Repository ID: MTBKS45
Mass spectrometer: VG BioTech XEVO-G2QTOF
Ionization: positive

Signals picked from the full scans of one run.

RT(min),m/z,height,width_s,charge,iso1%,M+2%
11.00,341.212,7.0e2,1,-,-,-
11.00,497.423,6.6e2,1,-,-,-
11.00,378.360,3.8e2,1,-,-,-
11.00,291.198,3.5e2,2,-,-,-
11.00,394.350,7.1e2,2,-,-,-
11.00,354.283,4.5e2,1,-,-,-
11.00,237.165,4.5e2,1,-,-,-
11.00,371.102,3.9e2,2,-,-,-
11.00,297.085,3.6e2,2,-,-,-
11.00,497.429,7.1e2,2,-,-,-
11.00,289.180,6.4e2,2,-,-,-
11.00,407.253,5.5e2,1,-,-,-
11.00,242.250,5.2e2,1,-,-,-
11.00,282.281,4.2e2,1,-,-,-
11.00,540.431,3.7e2,1,-,-,-
11.00,429.089,3.6e2,1,-,-,-
11.00,275.264,3.5e2,1,-,-,-
11.01,380.336,8.4e2,1,-,-,-
11.01,151.097,7.1e2,4,-,-,-
11.01,409.364,4.5e2,1,-,-,-
11.01,136.025,3.6e2,1,-,-,-
11.01,466.422,6.9e2,1,-,-,-
11.01,85.077,6.8e2,6,-,-,-
11.01,297.081,4.6e2,1,-,-,-
11.01,429.094,3.7e2,1,-,-,-
11.01,89.060,3.5e2,2,-,-,-
11.01,391.278,3.7e2,1,-,-,-
11.01,527.425,3.5e2,1,-,-,-
11.01,88.076,3.4e2,1,-,-,-
11.01,188.958,7.1e2,4,-,-,-
11.01,382.244,6.7e2,1,-,-,-
11.01,378.333,5.7e2,1,-,-,-
11.01,467.410,5.1e2,1,-,-,-
11.02,282.277,5.7e2,1,-,-,-
11.02,142.099,3.8e2,3,-,-,-
11.02,391.286,6.2e2,1,-,-,-
11.02,182.191,3.9e2,1,-,-,-
11.02,130.161,5.3e2,1,-,-,-
11.02,354.287,4.9e2,3,-,-,-
11.02,382.321,5.0e2,1,-,-,-
11.02,282.281,4.7e2,0,-,-,-
11.02,355.285,4.2e2,2,-,-,-
11.02,607.253,3.6e2,1,-,-,-
11.02,179.067,3.5e2,1,-,-,-
11.02,207.141,3.9e2,1,-,-,-
11.02,435.294,7.3e2,1,-,-,-
11.02,200.202,4.6e2,1,-,-,-
11.02,409.367,3.6e2,2,-,-,-
11.03,251.181,4.5e2,1,-,-,-
11.03,364.308,3.5e2,1,-,-,-
11.03,191.182,6.3e2,1,-,-,-
11.03,102.092,5.2e2,6,-,-,-
11.03,339.344,3.8e2,2,-,-,-
11.03,183.151,3.8e2,1,-,-,-
11.03,173.133,3.7e2,1,-,-,-
11.03,191.178,7.6e2,1,-,-,-
11.03,382.315,6.4e2,3,1,40,-
11.03,633.420,5.1e2,1,-,-,-
11.03,124.088,4.1e2,4,-,-,-
11.03,334.305,3.5e2,1,-,-,-
11.03,195.123,5.9e2,1,-,-,-
11.03,663.410,4.3e2,1,-,-,-
11.03,509.407,3.4e2,0,-,-,-
11.04,174.129,7.2e2,4,-,-,-
11.04,598.491,7.5e2,5,-,-,-
11.04,417.278,6.2e2,1,-,-,-
11.04,382.249,5.2e2,1,-,-,-
11.04,289.255,4.3e2,2,-,-,-
11.04,408.258,3.4e2,1,-,-,-
11.04,252.220,3.9e2,1,-,-,-
11.04,468.380,3.6e2,1,-,-,-
11.04,199.180,3.5e2,1,-,-,-
11.04,633.411,8.5e2,1,-,-,-
11.04,299.203,6.6e2,1,-,-,-
11.04,251.183,6.3e2,3,-,-,-
11.04,436.290,6.2e2,1,-,-,-
11.04,233.155,6.1e2,3,-,-,-
11.04,555.473,4.1e2,1,-,-,-
11.04,125.061,6.7e2,2,-,-,-
11.04,133.087,3.4e2,2,-,-,-
11.05,598.400,8.5e2,2,-,-,-
11.05,677.402,3.6e2,1,-,-,-
11.05,642.516,3.6e2,1,-,-,-
11.05,417.281,3.5e2,1,-,-,-
11.05,316.201,6.0e2,1,-,-,-
11.05,643.402,4.8e2,3,-,-,-
11.05,408.266,4.4e2,2,-,-,-
11.05,582.392,4.3e2,1,-,-,-
11.05,614.393,3.4e2,1,-,-,-
11.05,317.209,7.1e2,1,-,-,-
11.05,632.399,5.0e2,1,-,-,-
11.05,571.469,4.9e2,1,-,-,-
11.05,103.956,4.2e2,3,-,-,-
11.05,85.079,4.1e2,1,-,-,-
11.05,509.402,3.8e2,1,-,-,-
11.05,249.152,3.5e2,1,-,-,-
11.05,510.405,3.9e2,2,-,-,-
11.05,237.145,3.8e2,1,-,-,-
11.05,677.411,3.5e2,3,-,-,-
11.05,233.151,6.7e2,1,-,-,-
11.05,614.477,6.6e2,1,-,-,-
11.05,250.156,4.0e2,2,-,-,-
11.05,634.415,3.7e2,2,-,-,-
11.05,331.192,3.4e2,2,-,-,-
11.06,644.408,4.2e2,2,-,-,-
11.06,289.180,5.8e2,1,-,-,-
11.06,199.182,3.9e2,1,-,-,-
11.06,646.412,3.5e2,2,-,-,-
11.06,631.401,7.9e2,1,1,63,-
11.06,613.379,5.7e2,0,-,-,-
11.06,114.090,5.1e2,2,-,-,-
11.06,581.389,4.7e2,1,-,-,-
11.06,443.333,3.4e2,2,-,-,-
11.06,555.464,6.1e2,3,-,-,-
11.06,394.358,4.1e2,1,-,-,-
11.06,249.148,3.5e2,1,-,-,-
11.06,702.532,3.4e2,3,-,-,-
11.06,378.326,5.3e2,2,-,-,-
11.06,195.126,4.1e2,2,-,-,-
11.06,139.124,7.8e2,3,-,-,-
11.06,103.132,3.4e2,4,-,-,-
11.07,631.393,7.6e2,2,-,-,-
11.07,633.408,4.6e2,1,-,-,-
11.07,354.286,3.4e2,2,-,-,-
11.07,509.404,3.3e2,1,-,-,-
11.07,483.404,7.7e2,2,-,-,-
11.07,397.234,4.0e2,2,-,-,-
11.07,427.249,3.5e2,2,-,-,-
11.07,378.357,7.9e2,2,-,-,-
11.07,382.248,7.5e2,2,-,-,-
11.07,496.422,5.2e2,2,-,-,-
11.07,237.150,4.5e2,1,-,-,-
11.07,408.373,3.3e2,1,-,-,-
11.07,341.209,4.9e2,2,-,-,-
11.07,279.157,4.1e2,1,-,-,-
11.08,342.300,4.2e2,1,-,-,-
11.08,796.523,4.0e2,1,-,-,-
11.08,289.183,3.4e2,0,-,-,-
11.08,407.262,6.5e2,1,-,-,-
11.08,632.403,3.8e2,1,-,-,-
11.09,452.393,6.5e2,1,-,-,-
11.09,406.292,6.3e2,1,-,-,-
11.09,483.414,4.0e2,1,-,-,-
11.09,394.355,3.4e2,2,-,-,-
11.09,186.150,3.5e2,1,-,-,-
11.09,378.361,7.2e2,1,-,-,-
11.09,361.239,6.9e2,2,-,-,-
11.09,251.188,6.6e2,5,-,-,-
11.09,406.296,5.9e2,2,-,-,-
11.10,333.301,6.4e2,1,-,-,-
11.10,423.376,3.5e2,1,-,-,-
11.10,187.128,4.0e2,1,-,-,-
11.10,730.572,3.7e2,3,-,-,-
11.10,642.508,3.7e2,2,-,-,-
11.10,467.416,8.4e2,3,-,-,-
11.10,614.486,6.7e2,2,1,61,-
11.10,571.462,4.1e2,1,-,-,-
11.10,103.954,3.6e2,1,-,-,-
11.10,299.201,3.5e2,2,-,-,-
11.10,103.134,3.4e2,1,-,-,-
11.10,199.178,3.5e2,1,-,-,-
11.10,600.409,8.0e2,2,-,-,-
11.10,730.557,3.9e2,2,-,-,-
11.10,315.191,3.6e2,1,-,-,-
11.10,527.439,3.5e2,1,1,29,-
11.11,195.124,4.2e2,1,-,-,-
11.11,616.415,6.2e2,1,-,-,-
11.12,614.480,5.2e2,1,-,-,-
11.12,394.353,4.1e2,1,-,-,-
11.12,598.496,3.7e2,1,-,-,-
11.12,182.193,5.2e2,1,-,-,-
11.13,583.418,4.8e2,1,-,-,-
11.13,237.169,4.4e2,1,-,-,-
11.13,464.386,3.3e2,1,-,-,-
11.13,570.455,7.6e2,2,-,-,-
11.13,526.442,5.6e2,1,-,-,-
11.13,483.411,3.4e2,1,-,-,-
11.13,328.268,4.9e2,1,-,-,-
11.14,423.387,6.9e2,2,-,-,-
11.14,452.394,4.5e2,3,-,-,-
11.14,328.264,6.4e2,0,-,-,-
11.14,379.364,3.7e2,1,-,-,-
11.14,510.420,5.8e2,1,-,-,-
11.14,339.345,5.0e2,1,-,-,-
11.14,333.306,6.7e2,1,-,-,-
11.14,190.963,4.0e2,0,-,-,-
11.14,554.474,3.7e2,1,-,-,-
11.15,328.268,4.5e2,1,-,-,-
11.15,142.097,3.4e2,1,-,-,-
11.15,279.097,6.1e2,1,-,-,-
11.15,438.375,6.2e2,1,-,-,-
11.15,526.423,5.8e2,1,-,-,-
11.15,614.483,4.6e2,2,-,-,-
11.15,598.497,4.0e2,1,-,-,-
11.15,181.119,3.6e2,1,-,-,-
11.16,315.251,3.5e2,1,-,-,-
11.16,554.455,4.2e2,2,-,-,-
11.16,187.127,5.1e2,2,-,-,-
11.16,149.022,5.1e2,3,-,-,-
11.16,526.439,4.4e2,1,-,-,-
11.16,170.097,6.9e2,3,-,-,-
11.17,609.270,5.4e2,1,-,-,-
11.17,103.132,5.2e2,3,-,-,-
11.17,251.186,8.1e2,5,-,-,-
11.17,273.166,3.8e2,2,-,-,-
11.18,808.549,4.1e2,1,-,-,-
11.18,661.408,4.1e2,3,-,-,-
11.18,171.150,7.8e2,3,1,12,-
11.18,616.408,6.7e2,2,1,34,-
11.18,88.077,4.0e2,1,-,-,-
11.18,554.466,3.9e2,2,-,-,-
11.18,315.196,4.2e2,1,-,-,-
11.18,113.109,3.5e2,1,-,-,-
11.18,624.284,3.7e2,1,-,-,-
11.19,1243.541,8.0e2,1,-,-,-
11.19,382.247,3.3e2,2,-,-,-
11.19,257.269,8.3e2,1,-,-,-
11.19,1240.528,4.7e2,2,-,-,-
11.19,102.092,4.3e2,1,-,-,-
11.20,1240.503,4.1e2,1,-,-,-
11.21,171.149,8.0e2,2,-,-,-
11.21,229.142,3.5e2,1,-,-,-
11.22,252.218,3.9e2,1,-,-,-
11.22,371.102,3.6e2,0,-,-,-
11.22,271.283,8.2e2,1,-,-,-
11.22,338.338,5.2e2,1,-,-,-
11.22,182.191,4.8e2,2,-,-,-
11.23,466.418,5.4e2,1,1,33,-
11.23,172.130,6.0e2,0,-,-,-
11.23,609.273,5.2e2,1,-,-,-
11.23,229.141,3.5e2,1,-,-,-
11.23,599.402,8.5e2,1,-,-,-
11.23,623.293,5.5e2,2,-,-,-
11.23,155.107,5.1e2,2,-,-,-
11.23,103.132,4.0e2,3,-,-,-
11.24,247.242,7.2e2,1,-,-,-
11.24,172.133,5.3e2,1,-,-,-
11.24,536.161,4.2e2,2,-,-,-
11.24,153.090,3.4e2,1,-,-,-
11.24,808.558,3.4e2,1,-,-,-
11.24,615.410,3.6e2,2,-,-,-
11.24,600.414,3.8e2,1,-,-,-
11.24,109.102,3.7e2,1,-,-,-
11.24,187.128,4.1e2,1,-,-,-
11.25,229.143,4.1e2,1,-,-,-
11.25,510.442,3.9e2,1,-,-,-
11.25,537.168,3.7e2,1,-,-,-
11.25,536.168,4.4e2,1,-,-,-
11.25,466.417,3.5e2,2,-,-,-
11.25,622.265,7.3e2,1,-,-,-
11.25,284.294,4.9e2,1,-,-,-
11.26,354.339,5.7e2,1,-,-,-
11.26,354.332,4.2e2,2,-,-,-
11.26,583.435,4.0e2,2,-,-,-
11.26,336.325,5.6e2,1,-,-,-
11.26,422.385,4.8e2,2,1,34,-
11.27,336.329,4.2e2,1,-,-,-
11.27,273.167,4.0e2,1,-,-,-
11.28,171.153,6.0e2,1,-,-,-
11.28,174.127,5.5e2,2,-,-,-
11.28,615.400,4.9e2,2,-,-,-
11.28,637.277,3.5e2,1,-,-,-
11.28,591.259,3.3e2,1,-,-,-
11.28,599.424,4.1e2,1,-,-,-
11.28,190.958,5.7e2,5,-,-,-
11.29,637.265,3.9e2,1,-,-,-
11.29,252.216,3.7e2,1,-,-,-
11.29,270.280,3.5e2,2,-,-,-
11.29,182.191,5.1e2,3,-,-,-
11.29,621.271,7.3e2,2,-,-,-
11.29,188.955,3.4e2,1,-,-,-
11.30,251.187,7.7e2,1,-,-,-
11.30,510.438,3.7e2,1,-,-,-
11.30,620.267,4.5e2,2,-,-,-
11.30,158.100,3.6e2,1,-,-,-
11.30,382.315,5.1e2,1,-,-,-
11.31,271.275,6.8e2,1,-,-,-
11.31,422.381,3.4e2,2,-,-,-
11.31,171.149,5.8e2,1,-,-,-
11.31,622.272,4.2e2,1,-,-,-
11.31,88.077,3.5e2,2,-,-,-
11.31,354.279,3.3e2,1,-,-,-
11.31,130.159,4.4e2,2,-,-,-
11.31,620.261,3.3e2,2,-,-,-
11.32,594.270,3.5e2,1,-,-,-
11.32,174.126,4.8e2,1,-,-,-
11.32,354.286,3.3e2,1,-,-,-
11.33,171.145,3.5e2,1,-,-,-
11.33,510.441,4.4e2,2,-,-,-
11.33,103.132,4.4e2,2,-,-,-
11.34,382.314,5.8e2,2,-,-,-
11.34,188.958,5.8e2,3,-,-,-
11.34,510.431,3.6e2,1,-,-,-
11.35,149.932,6.0e2,6,-,-,-
11.35,139.122,5.2e2,1,-,-,-
11.35,381.242,7.3e2,1,-,-,-
11.35,174.128,6.0e2,2,-,-,-
11.35,139.125,4.1e2,1,-,-,-
11.36,479.281,6.7e2,2,1,37,-
11.36,661.409,5.6e2,1,-,-,-
11.36,181.123,5.2e2,1,-,-,-
11.36,615.404,5.9e2,2,1,36,-
11.37,102.092,4.2e2,0,-,-,-
11.37,170.096,4.9e2,2,-,-,-
11.37,382.320,4.5e2,1,-,-,-
11.38,496.422,3.3e2,1,-,-,-
11.38,484.410,4.2e2,1,-,-,-
11.39,188.956,6.1e2,0,-,-,-
11.39,452.396,4.2e2,1,-,-,-
11.39,480.426,3.6e2,2,1,43,-
11.39,621.275,4.4e2,1,-,-,-
11.39,422.387,3.9e2,1,-,-,-
11.39,174.130,4.1e2,1,-,-,-
11.39,510.437,3.4e2,5,-,-,-
11.39,436.399,7.7e2,1,1,26,-
11.40,436.394,6.0e2,1,-,-,-
11.40,466.411,5.0e2,1,-,-,-
11.40,382.316,5.7e2,5,-,-,-
11.40,102.092,4.9e2,2,-,-,-
11.40,422.384,4.3e2,1,1,35,-
11.40,430.405,3.4e2,1,-,-,-
11.40,381.242,4.2e2,1,-,-,-
11.40,407.330,3.9e2,1,-,-,-
11.40,621.270,3.7e2,1,-,-,-
11.41,406.327,8.1e2,3,-,-,-
11.41,600.409,4.0e2,1,-,-,-
11.41,252.219,3.8e2,3,-,-,-
11.41,340.350,4.0e2,2,-,-,-
11.41,422.308,6.6e2,1,-,-,-
11.41,466.409,4.8e2,1,-,-,-
11.42,188.954,4.2e2,1,-,-,-
11.42,429.410,3.9e2,2,-,-,-
11.45,279.094,8.3e2,7,-,-,-
11.45,174.128,4.0e2,2,-,-,-
11.45,338.313,3.8e2,2,-,-,-
11.45,229.142,8.4e2,6,1,13,-
11.45,381.248,6.8e2,2,-,-,-
11.45,615.404,5.5e2,2,1,45,-
11.45,187.128,3.4e2,3,-,-,-
11.45,600.427,4.9e2,2,-,-,-
11.45,103.132,4.3e2,3,-,-,-
11.45,661.409,4.1e2,3,1,40,-
11.45,85.077,4.9e2,2,-,-,-
11.45,142.102,3.6e2,2,-,-,-
11.46,615.410,4.5e2,2,1,56,-
11.46,88.077,5.3e2,1,-,-,-
11.46,615.392,3.4e2,1,-,-,-
11.46,147.931,8.1e2,2,-,-,-
11.46,207.160,7.4e2,7,-,-,-
11.47,170.097,5.6e2,2,-,-,-
11.47,149.934,4.8e2,1,-,-,-
11.48,174.133,3.4e2,1,-,-,-
11.48,251.184,7.1e2,1,-,-,-
11.48,188.958,5.7e2,11,-,-,-
11.49,245.116,3.9e2,2,-,-,-
11.49,339.345,6.3e2,1,1,20,-
11.49,252.220,4.9e2,4,-,-,-
11.49,385.350,4.1e2,1,-,-,-
11.50,182.190,4.5e2,1,-,-,-
11.50,251.186,7.3e2,1,-,-,-
11.50,190.958,5.6e2,9,-,-,-
11.50,245.114,4.2e2,1,-,-,-
11.50,158.097,3.3e2,1,-,-,-
11.51,339.348,6.1e2,2,-,-,-
11.52,621.272,5.3e2,3,-,-,-
11.52,229.145,5.2e2,1,-,-,-
11.52,638.269,4.2e2,1,-,-,-
11.52,671.280,6.1e2,1,-,-,-
11.52,1212.569,7.9e2,2,-,-,-
11.52,190.959,4.6e2,1,-,-,-
11.52,639.279,8.2e2,2,1,32,-
11.52,629.276,6.8e2,1,1,40,-
11.52,251.188,6.4e2,1,-,-,-
11.52,646.253,6.2e2,2,-,-,-
11.52,638.281,3.3e2,0,-,-,-
11.53,170.099,5.0e2,1,-,-,-
11.53,274.138,3.8e2,1,2,33,-
11.53,273.165,6.7e2,1,-,-,-
11.53,382.319,4.6e2,4,-,-,-
11.53,672.275,3.7e2,1,-,-,-
11.53,622.274,8.3e2,2,-,-,-
11.53,252.217,5.9e2,1,-,-,-
11.54,384.344,4.6e2,1,-,-,-
11.54,567.420,7.1e2,1,1,36,-
11.54,640.285,3.6e2,1,-,-,-
11.54,610.307,5.7e2,1,-,-,-
11.54,656.287,5.3e2,2,-,-,-
11.54,339.344,4.4e2,1,-,-,-
11.55,671.270,3.8e2,1,-,-,-
11.55,599.409,3.3e2,1,-,-,-
11.55,215.127,3.3e2,1,-,-,-
11.55,567.430,4.8e2,0,-,-,-
11.55,114.092,3.6e2,1,-,-,-
11.56,645.243,4.7e2,1,-,-,-
11.56,171.149,7.6e2,1,-,-,-
11.56,130.160,4.5e2,2,-,-,-
11.56,170.098,5.8e2,1,-,-,-
11.56,245.117,5.0e2,3,-,-,-
11.56,139.123,4.4e2,3,-,-,-
11.57,85.077,4.9e2,3,-,-,-
